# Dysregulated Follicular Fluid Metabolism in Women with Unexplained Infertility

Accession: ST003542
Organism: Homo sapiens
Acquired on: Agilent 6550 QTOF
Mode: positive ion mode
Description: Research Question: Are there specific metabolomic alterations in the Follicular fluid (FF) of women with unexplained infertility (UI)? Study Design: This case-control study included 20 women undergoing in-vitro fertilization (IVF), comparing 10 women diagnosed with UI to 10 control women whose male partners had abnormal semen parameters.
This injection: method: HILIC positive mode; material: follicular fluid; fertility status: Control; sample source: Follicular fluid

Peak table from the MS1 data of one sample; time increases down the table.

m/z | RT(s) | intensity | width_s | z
568.4317 | 353 | 5.2e3 | 22 | -
467.3038 | 353 | 5.1e3 | 33 | -
698.4932 | 353 | 5.0e3 | 22 | -
413.3419 | 353 | 4.9e3 | 18 | -
567.3870 | 353 | 4.6e3 | 22 | -
697.4697 | 353 | 4.5e3 | 25 | -
340.2339 | 353 | 4.5e3 | 58 | -
463.3062 | 353 | 4.5e3 | 55 | -
426.3608 | 353 | 4.4e3 | 22 | -
485.3973 | 353 | 4.4e3 | 22 | -
667.4561 | 353 | 4.2e3 | 22 | -
328.2348 | 353 | 4.1e3 | 35 | -
319.1290 | 353 | 4.0e3 | 33 | -
708.4778 | 353 | 3.9e3 | 76 | -
740.5100 | 353 | 3.7e3 | 22 | -
363.7540 | 353 | 3.6e3 | 16 | -
460.3094 | 353 | 3.4e3 | 25 | -
418.7920 | 353 | 3.3e3 | 22 | -
403.2731 | 353 | 3.3e3 | 33 | -
684.4537 | 353 | 3.2e3 | 22 | -
395.2764 | 353 | 3.1e3 | 26 | -
332.2736 | 357 | 8.2e3 | 20 | -
218.1967 | 357 | 6.3e3 | 29 | -
385.2682 | 357 | 5.7e3 | 37 | -
483.2986 | 357 | 5.7e3 | 43 | -
392.2785 | 357 | 4.3e3 | 33 | -
399.1838 | 364 | 7.7e3 | 14 | -
437.1374 | 364 | 7.3e3 | 13 | -
229.1590 | 364 | 6.2e3 | 15 | -
573.3192 | 364 | 5.6e3 | 13 | -
347.1238 | 364 | 5.4e3 | 187 | -
132.1007 | 364 | 5.0e3 | 14 | -
404.1430 | 364 | 4.6e3 | 76 | -
139.0489 | 364 | 3.5e3 | 13 | -
399.2734 | 364 | 3.2e3 | 13 | -
168.1112 | 364 | 2.9e3 | 13 | -
127.0851 | 368 | 6.5e3 | 45 | -
454.1178 | 368 | 5.3e3 | 13 | -
309.0948 | 368 | 5.1e3 | 13 | -
121.0381 | 368 | 4.6e3 | 21 | -
